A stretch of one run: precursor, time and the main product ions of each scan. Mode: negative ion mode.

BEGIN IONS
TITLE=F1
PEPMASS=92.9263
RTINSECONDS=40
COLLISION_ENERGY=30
74.3679 13
76.2129 12
90.5447 13
92.9263 100
END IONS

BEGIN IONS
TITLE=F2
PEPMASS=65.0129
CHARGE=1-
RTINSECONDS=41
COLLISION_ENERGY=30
50.9988 1
65.0128 100
END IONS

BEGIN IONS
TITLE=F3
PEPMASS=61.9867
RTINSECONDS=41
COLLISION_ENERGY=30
61.9867 100
END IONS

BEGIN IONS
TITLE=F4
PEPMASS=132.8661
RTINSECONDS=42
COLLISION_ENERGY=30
71.0121 11
114.1291 1
115.0019 16
132.8660 100
END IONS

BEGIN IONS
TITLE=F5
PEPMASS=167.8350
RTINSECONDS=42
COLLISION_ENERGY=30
132.8661 100
167.8351 24
END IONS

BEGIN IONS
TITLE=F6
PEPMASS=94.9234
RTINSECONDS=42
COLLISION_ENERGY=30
60.0240 19
73.9210 21
76.9684 100
94.9234 99
END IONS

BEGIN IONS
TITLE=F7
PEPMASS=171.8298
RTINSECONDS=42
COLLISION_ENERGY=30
51.0047 2
134.8635 100
136.8610 100
171.8297 42
END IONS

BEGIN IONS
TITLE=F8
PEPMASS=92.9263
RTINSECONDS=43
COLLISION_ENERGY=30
54.2336 10
91.1378 11
92.9263 100
END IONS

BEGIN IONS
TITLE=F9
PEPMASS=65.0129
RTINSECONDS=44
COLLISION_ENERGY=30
64.9443 2
65.0129 100
END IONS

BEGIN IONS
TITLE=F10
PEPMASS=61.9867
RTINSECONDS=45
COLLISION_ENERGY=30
61.9867 100
END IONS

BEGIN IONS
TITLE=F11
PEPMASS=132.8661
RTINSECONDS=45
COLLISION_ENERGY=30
71.0121 12
72.9913 1
115.0019 22
132.8660 100
END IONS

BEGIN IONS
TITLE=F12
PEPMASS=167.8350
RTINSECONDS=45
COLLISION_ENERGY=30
132.8660 100
167.8350 20
END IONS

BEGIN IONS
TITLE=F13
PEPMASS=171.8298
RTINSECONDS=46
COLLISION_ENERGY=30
55.9451 2
105.8930 2
134.8636 93
136.8611 100
171.8301 43
END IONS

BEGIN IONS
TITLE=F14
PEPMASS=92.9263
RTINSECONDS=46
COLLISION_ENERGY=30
58.9486 11
59.0045 11
65.0127 14
92.9261 100
END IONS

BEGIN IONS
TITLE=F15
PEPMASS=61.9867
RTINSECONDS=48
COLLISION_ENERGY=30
61.9867 100
END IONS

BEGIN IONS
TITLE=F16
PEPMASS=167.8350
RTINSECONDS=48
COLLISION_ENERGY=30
132.8660 100
141.0188 1
167.8350 22
END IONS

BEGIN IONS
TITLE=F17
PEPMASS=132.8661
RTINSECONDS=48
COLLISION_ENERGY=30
71.0121 13
72.9918 2
115.0019 20
132.8661 100
END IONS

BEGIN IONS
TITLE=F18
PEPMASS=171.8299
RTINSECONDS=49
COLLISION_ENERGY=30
50.9856 2
72.0540 2
127.9554 2
134.8635 100
136.8609 100
171.8298 35
END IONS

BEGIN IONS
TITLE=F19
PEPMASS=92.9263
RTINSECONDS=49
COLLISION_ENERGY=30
51.1505 15
55.6970 15
65.0467 15
92.9267 100
END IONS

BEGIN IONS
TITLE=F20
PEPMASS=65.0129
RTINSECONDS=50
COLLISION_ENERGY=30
57.0463 1
62.9708 1
65.0128 100
END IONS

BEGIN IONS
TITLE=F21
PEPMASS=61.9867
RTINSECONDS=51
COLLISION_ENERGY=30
61.9867 100
END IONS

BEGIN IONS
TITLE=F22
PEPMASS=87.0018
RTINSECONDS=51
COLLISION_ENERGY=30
57.9719 1
73.4810 1
83.3414 1
87.0017 100
END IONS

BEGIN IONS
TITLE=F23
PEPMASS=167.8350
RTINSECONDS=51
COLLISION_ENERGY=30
132.8660 100
167.8351 17
END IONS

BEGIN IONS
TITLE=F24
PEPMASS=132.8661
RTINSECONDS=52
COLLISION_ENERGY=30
71.0119 11
76.0350 1
89.9232 2
115.0018 20
132.8660 100
END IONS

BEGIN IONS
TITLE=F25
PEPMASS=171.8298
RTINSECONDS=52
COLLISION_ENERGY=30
71.0141 2
134.8637 88
136.8610 100
171.8297 32
END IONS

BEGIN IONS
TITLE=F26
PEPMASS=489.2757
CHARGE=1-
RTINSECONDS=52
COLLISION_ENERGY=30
283.1089 100
489.2746 2
END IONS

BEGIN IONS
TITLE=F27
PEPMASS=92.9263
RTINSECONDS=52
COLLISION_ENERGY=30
56.2756 22
66.1517 21
76.7680 23
92.9263 100
END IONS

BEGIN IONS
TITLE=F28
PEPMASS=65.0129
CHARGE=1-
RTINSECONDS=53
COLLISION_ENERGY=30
53.7781 1
58.8491 1
65.0128 100
END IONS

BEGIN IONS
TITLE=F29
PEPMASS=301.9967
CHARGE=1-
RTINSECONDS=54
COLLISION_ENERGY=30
112.0001 33
202.9443 3
231.9935 100
301.9968 94
END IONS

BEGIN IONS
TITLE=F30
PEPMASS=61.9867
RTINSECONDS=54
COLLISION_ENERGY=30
61.9867 100
END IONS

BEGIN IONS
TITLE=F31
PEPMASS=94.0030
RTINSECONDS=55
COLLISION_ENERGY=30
55.1276 18
55.9840 17
56.2868 16
64.0052 45
78.5134 17
80.8671 25
94.0033 100
END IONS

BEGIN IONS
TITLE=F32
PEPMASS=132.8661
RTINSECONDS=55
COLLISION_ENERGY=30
57.0268 1
71.0122 9
115.0017 19
132.8661 100
END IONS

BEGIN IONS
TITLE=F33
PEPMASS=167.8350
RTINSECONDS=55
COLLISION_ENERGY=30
132.8661 100
141.0193 1
167.8349 20
END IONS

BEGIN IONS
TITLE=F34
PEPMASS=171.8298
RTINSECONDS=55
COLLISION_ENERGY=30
89.0000 2
99.9240 3
134.8637 92
136.8611 100
171.8294 39
END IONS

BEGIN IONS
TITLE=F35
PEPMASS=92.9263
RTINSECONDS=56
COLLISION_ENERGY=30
65.0126 20
70.4315 15
88.6918 13
92.9263 100
END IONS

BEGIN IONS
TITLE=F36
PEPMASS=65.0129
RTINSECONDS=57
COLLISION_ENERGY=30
51.0165 1
53.2772 1
55.0829 1
59.2145 1
65.0129 100
END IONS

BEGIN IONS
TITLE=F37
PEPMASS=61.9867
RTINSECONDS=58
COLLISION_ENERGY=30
61.9867 100
END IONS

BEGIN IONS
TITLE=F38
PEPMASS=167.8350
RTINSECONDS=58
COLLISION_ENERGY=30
132.8661 100
167.8349 19
END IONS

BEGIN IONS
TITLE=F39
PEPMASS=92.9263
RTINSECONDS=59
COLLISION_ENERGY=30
65.0129 100
65.9971 25
92.9264 92
END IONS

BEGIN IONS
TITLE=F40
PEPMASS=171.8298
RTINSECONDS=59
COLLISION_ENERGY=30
134.8636 99
136.8610 100
169.9718 2
171.8298 46
END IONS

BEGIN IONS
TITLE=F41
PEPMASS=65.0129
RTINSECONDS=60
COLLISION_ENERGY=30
64.0050 2
64.9442 1
65.0128 100
END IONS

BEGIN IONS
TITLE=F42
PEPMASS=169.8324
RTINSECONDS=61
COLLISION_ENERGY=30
132.8661 35
134.8385 1
134.8636 100
169.8324 29
END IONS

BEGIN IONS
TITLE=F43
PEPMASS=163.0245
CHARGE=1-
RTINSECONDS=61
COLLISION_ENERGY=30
65.0129 100
85.0669 2
118.9231 6
END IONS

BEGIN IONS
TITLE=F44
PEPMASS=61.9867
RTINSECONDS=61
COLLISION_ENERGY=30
61.9867 100
END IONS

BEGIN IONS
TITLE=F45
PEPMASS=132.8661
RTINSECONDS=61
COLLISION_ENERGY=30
71.0123 12
72.9913 2
115.0019 20
132.8661 100
END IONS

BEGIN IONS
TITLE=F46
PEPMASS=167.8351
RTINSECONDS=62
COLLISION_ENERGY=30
132.8661 100
167.8350 20
END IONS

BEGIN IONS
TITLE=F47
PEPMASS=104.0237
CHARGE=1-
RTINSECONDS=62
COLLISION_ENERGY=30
64.6850 86
66.5487 100
END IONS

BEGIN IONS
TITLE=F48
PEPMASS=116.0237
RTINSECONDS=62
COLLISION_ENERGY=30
59.0449 5
61.0097 5
65.0129 27
89.0127 44
90.0848 5
99.9242 26
114.0233 5
116.0237 100
END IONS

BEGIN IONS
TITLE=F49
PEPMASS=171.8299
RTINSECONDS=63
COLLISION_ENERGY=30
81.2879 2
132.7906 2
134.8636 94
136.8611 100
171.8298 40
END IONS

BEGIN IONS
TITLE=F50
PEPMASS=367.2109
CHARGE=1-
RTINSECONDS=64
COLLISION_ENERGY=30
57.9354 73
89.0113 76
222.9848 88
224.7725 76
278.7220 85
304.2047 100
END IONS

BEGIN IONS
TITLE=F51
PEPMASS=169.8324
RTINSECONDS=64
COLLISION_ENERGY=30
132.8661 34
134.8636 100
169.8324 29
END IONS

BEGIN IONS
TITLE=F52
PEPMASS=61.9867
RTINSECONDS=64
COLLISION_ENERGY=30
61.9867 100
END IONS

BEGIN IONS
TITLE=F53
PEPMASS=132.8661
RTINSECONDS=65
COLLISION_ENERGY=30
71.0121 13
72.9917 2
115.0019 21
132.8661 100
END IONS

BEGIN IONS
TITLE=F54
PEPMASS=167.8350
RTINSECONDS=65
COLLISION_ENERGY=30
132.8660 100
167.8351 18
END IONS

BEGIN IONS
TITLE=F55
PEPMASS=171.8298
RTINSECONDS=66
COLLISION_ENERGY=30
134.8636 94
136.8610 100
153.8193 2
171.8299 41
END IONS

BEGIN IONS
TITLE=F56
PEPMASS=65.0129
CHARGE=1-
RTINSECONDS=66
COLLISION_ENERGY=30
64.0051 2
64.9440 2
65.0129 100
END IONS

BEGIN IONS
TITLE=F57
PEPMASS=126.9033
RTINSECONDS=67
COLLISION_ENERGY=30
126.9032 100
END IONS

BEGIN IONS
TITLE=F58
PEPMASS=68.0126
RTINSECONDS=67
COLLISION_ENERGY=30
50.0020 78
65.9969 3
68.0125 100
END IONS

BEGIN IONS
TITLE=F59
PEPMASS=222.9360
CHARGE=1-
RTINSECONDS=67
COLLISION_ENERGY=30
126.9032 100
153.0695 1
200.2335 4
END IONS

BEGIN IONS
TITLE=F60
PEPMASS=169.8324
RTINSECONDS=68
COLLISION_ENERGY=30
74.7357 2
82.3930 2
132.8661 37
134.8636 100
169.8325 28
END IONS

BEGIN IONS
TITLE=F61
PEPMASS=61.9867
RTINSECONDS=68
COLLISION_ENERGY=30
61.9867 100
END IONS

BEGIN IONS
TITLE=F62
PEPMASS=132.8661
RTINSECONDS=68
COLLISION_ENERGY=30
50.9977 12
71.0121 76
115.0020 82
132.8656 100
END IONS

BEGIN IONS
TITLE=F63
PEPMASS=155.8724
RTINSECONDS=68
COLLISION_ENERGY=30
50.0762 3
57.9741 96
82.9613 3
92.0493 5
96.0159 3
97.9296 53
129.9258 19
135.9414 4
155.8727 100
END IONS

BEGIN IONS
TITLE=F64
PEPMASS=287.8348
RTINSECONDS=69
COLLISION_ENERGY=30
57.9741 12
165.9151 6
201.9899 1
229.8331 1
229.8595 100
END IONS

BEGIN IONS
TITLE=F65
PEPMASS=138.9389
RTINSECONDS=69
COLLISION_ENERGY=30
54.9110 7
55.2046 7
57.3704 8
57.9740 100
58.4158 7
77.1414 7
81.3582 7
125.6944 9
END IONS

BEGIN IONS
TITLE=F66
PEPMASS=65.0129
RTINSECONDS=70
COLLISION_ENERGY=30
63.9188 1
64.0051 1
65.0128 100
END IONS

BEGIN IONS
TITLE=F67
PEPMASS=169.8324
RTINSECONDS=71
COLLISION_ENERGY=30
76.1003 1
132.8661 32
134.8636 100
169.8326 25
END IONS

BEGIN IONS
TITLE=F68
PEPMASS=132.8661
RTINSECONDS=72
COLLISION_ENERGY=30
71.0123 11
115.0019 16
132.8661 100
END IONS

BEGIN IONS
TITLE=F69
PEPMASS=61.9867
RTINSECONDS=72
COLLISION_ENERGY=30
61.9867 100
END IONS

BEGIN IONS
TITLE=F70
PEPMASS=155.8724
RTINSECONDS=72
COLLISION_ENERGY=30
57.9741 100
99.0805 4
155.8747 92
END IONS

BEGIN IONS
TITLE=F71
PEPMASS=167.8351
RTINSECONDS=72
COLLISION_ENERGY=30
132.8661 100
167.8350 18
END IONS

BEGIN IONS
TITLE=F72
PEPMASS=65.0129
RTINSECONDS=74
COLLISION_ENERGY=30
64.0050 2
64.9443 1
65.0129 100
END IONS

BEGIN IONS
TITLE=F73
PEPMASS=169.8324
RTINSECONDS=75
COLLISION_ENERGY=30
132.8661 36
134.8636 100
169.8322 28
END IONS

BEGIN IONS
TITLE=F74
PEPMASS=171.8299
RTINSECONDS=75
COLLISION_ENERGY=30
51.6412 2
59.8139 2
79.2323 2
134.8637 100
136.8612 97
171.8297 40
END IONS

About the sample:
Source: Homo sapiens
MS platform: Thermo Q Exactive Plus Orbitrap
Sample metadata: material: jejunum lumen supernatant; time: time point 6; method: HILIC, negative mode; factor: Time point 6
Data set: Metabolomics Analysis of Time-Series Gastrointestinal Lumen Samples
